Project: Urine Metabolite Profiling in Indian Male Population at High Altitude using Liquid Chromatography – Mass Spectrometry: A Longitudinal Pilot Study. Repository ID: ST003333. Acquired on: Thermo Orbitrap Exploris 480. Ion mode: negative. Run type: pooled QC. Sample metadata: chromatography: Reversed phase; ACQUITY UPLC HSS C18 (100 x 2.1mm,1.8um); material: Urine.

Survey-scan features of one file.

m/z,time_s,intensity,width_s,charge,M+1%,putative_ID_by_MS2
417.2115,449,1.3e8,9,1,23,C20H33O9-
411.2009,449,3.3e7,6,1,23,
339.1800,449,2.3e7,7,1,21,
222.1128,450,2.8e8,4,1,13,C12H16NO3-
367.1384,450,5.1e7,7,1,19,C18H23O8-
627.3728,450,2.0e7,10,1,46,
345.1542,451,1.2e8,5,1,20,C16H25O8-
259.0272,451,3.9e7,5,1,14,
425.1802,451,3.7e7,6,1,23,
423.1646,451,2.9e7,5,1,23,
385.1675,451,2.4e7,7,1,23,
330.1370,451,2.2e7,5,-,-,
350.1629,451,1.9e7,6,-,-,
352.0847,452,2.5e8,6,1,17,
343.1749,452,6.4e7,10,1,19,C17H27O7-
251.1280,452,2.5e7,7,1,21,
226.1441,454,1.9e7,4,1,13,
443.1543,455,4.3e8,6,1,23,C20H27O11-
465.2476,455,3.3e8,6,1,25,
909.4093,455,1.0e8,4,1,51,
931.5028,455,9.5e7,5,1,54,C50H75O16-
875.4404,455,6.1e7,4,1,54,
853.3469,455,4.1e7,4,1,48,
887.3159,455,3.9e7,4,1,44,
231.0324,456,5.4e7,6,1,10,C9H11O5S-
433.2063,456,5.1e7,7,1,21,C20H33O10-
245.1385,456,3.8e7,5,-,-,
811.4096,456,2.9e7,5,1,49,
835.4095,456,2.6e7,5,1,37,
455.2270,456,2.2e7,6,1,19,
487.2531,457,3.6e7,10,1,30,
215.0376,457,2.7e7,7,-,-,
227.0375,457,2.6e7,7,1,14,
389.1803,457,2.4e7,5,1,23,
201.1125,457,2.0e7,97,-,-,C10H17O4-
369.1541,458,8.8e7,8,1,20,C18H25O8-
509.2737,458,7.2e7,4,1,30,C27H41O9-
354.1367,458,3.0e7,5,1,20,
411.2009,459,5.5e7,5,1,22,
300.1265,459,2.4e7,8,1,13,
345.1906,460,4.8e7,16,1,20,C17H29O7-
359.0793,460,2.1e7,6,1,18,
409.1853,461,1.8e8,5,1,23,C21H29O8-
301.1647,462,4.8e7,5,1,15,C15H25O6-
495.2946,462,4.3e7,4,1,27,
443.2271,462,2.3e7,6,1,22,
413.2166,463,1.7e8,4,1,22,C21H33O8-
250.1440,463,2.5e7,5,1,14,
446.2896,463,2.0e7,4,1,36,
393.1905,464,1.2e8,5,1,22,C21H29O7-
419.2272,464,5.1e7,5,1,21,C20H35O9-
357.1906,464,4.3e7,13,1,19,C18H29O7-
371.1698,465,3.6e7,6,1,18,C18H27O8-
567.3155,465,3.3e7,6,1,33,C30H47O10-
229.0532,466,1.8e8,8,1,11,C10H13O4S-
185.1177,466,2.6e7,5,1,12,C10H17O3-
465.2477,467,3.2e7,10,1,29,Androsterone glucuronide; C25H38O8 [M-H]-
407.1697,467,2.5e7,5,1,24,C21H27O8-
431.2271,467,2.4e7,4,1,22,C21H35O9-
489.2688,468,1.4e8,5,1,27,C24H41O10-
315.1803,469,2.4e7,5,1,18,C16H27O6-
347.2062,470,2.7e7,14,1,18,C17H31O7-
292.0388,472,1.0e8,6,1,13,C12H10N3O4S-
359.2062,472,2.9e7,20,1,19,C18H31O7-
371.2061,474,2.5e7,16,1,21,
395.2060,475,2.3e8,7,1,25,C21H31O7-
791.4198,475,2.0e7,5,1,44,
471.2582,476,3.0e7,13,1,28,C24H39O9-
378.1003,476,3.0e7,9,1,20,
227.1281,477,2.9e7,7,1,14,C12H19O4-
373.1313,477,2.0e7,8,1,20,
413.2166,480,4.2e7,8,1,23,C21H33O8-
162.0225,480,4.1e7,5,-,-,
378.1730,481,3.9e7,5,1,22,C20H28NO4S-
528.2618,482,9.0e7,11,1,28,C26H42NO8S-
367.1571,482,4.3e7,8,1,21,
393.1905,482,2.5e7,5,1,18,
491.2845,482,2.0e7,5,1,29,
179.0707,483,4.0e7,4,1,11,C10H11O3-
267.1229,486,2.4e8,5,1,16,C14H19O5-
397.2217,487,1.1e8,5,1,23,C21H33O7-
195.8102,487,3.7e7,22,-,-,
195.8103,493,4.2e7,6,-,-,
411.2010,497,2.8e7,5,1,23,C21H31O8-
369.1728,498,1.7e8,8,1,20,
510.2513,501,2.6e7,12,1,31,C26H40NO7S-
195.8103,504,5.0e7,13,-,-,
162.8385,505,5.5e7,22,-,-,
199.8043,506,3.0e7,36,-,-,
449.2530,515,2.6e8,5,1,27,C25H37O7-
485.2295,515,3.7e7,5,1,29,
899.5132,515,2.4e7,4,1,51,
195.8103,521,5.8e7,15,-,-,
199.8043,521,3.4e7,15,-,-,
162.8386,522,6.0e7,17,-,-,
164.8355,523,1.9e7,4,-,-,
199.8043,525,3.6e7,5,-,-,
160.8416,526,6.5e7,77,-,-,
178.0504,528,9.6e7,185,-,-,C9H8NO3-
195.8104,533,6.8e7,12,-,-,
199.8043,533,4.1e7,7,-,-,
164.8356,533,2.0e7,15,-,-,
162.8387,547,4.3e7,5,-,-,
199.8043,553,6.0e7,22,-,-,
199.8043,559,6.6e7,6,-,-,
197.8073,564,1.5e8,92,1,3,
195.8104,564,1.2e8,34,-,-,
199.8043,573,7.0e7,11,-,-,
195.8104,573,1.1e8,11,-,-,
134.8943,581,2.4e7,4,-,-,
199.8043,584,6.3e7,12,-,-,
134.8944,591,9.2e7,5,-,-,
429.1935,592,2.1e7,5,1,20,
195.8104,593,1.1e8,37,-,-,
136.8914,593,3.0e7,7,-,-,
134.8944,594,1.0e8,7,-,-,
153.8682,603,2.1e7,21,-,-,
100.9335,608,2.0e7,22,-,-,
134.8945,616,4.7e7,4,-,-,
197.8073,617,1.1e8,32,-,-,
195.8104,617,8.8e7,15,-,-,
199.8043,617,5.2e7,15,-,-,
134.8944,618,8.4e7,4,-,-,
136.8913,618,2.7e7,20,-,-,
134.8944,621,7.8e7,11,-,-,
100.9335,622,1.9e7,5,-,-,
134.8944,631,3.1e7,5,-,-,
195.8104,634,7.4e7,24,-,-,
199.8043,634,4.5e7,22,-,-,
100.9335,639,2.2e7,7,-,-,
100.9335,649,2.5e7,12,-,-,
100.9335,657,2.4e7,9,-,-,
100.9336,664,2.3e7,4,-,-,
100.9335,677,2.1e7,8,-,-,
265.1470,679,4.8e7,39,-,-,
100.9335,684,1.9e7,4,-,-,
132.8676,845,4.4e7,3,-,-,
190.9278,846,3.2e7,4,1,2,
146.9382,846,2.3e7,6,-,-,
134.8648,846,2.3e7,4,-,-,
224.0611,848,2.1e7,10,2,25,
160.8415,849,7.2e7,9,1,3,
164.8356,849,2.0e7,9,1,3,
197.8073,857,1.5e8,15,1,3,
195.8104,857,1.3e8,13,-,-,
116.9283,857,2.2e7,3,-,-,
199.8043,915,2.7e7,36,-,-,
199.8043,929,2.3e7,11,-,-,
199.8043,942,2.6e7,10,-,-,
199.8043,953,2.3e7,6,-,-,
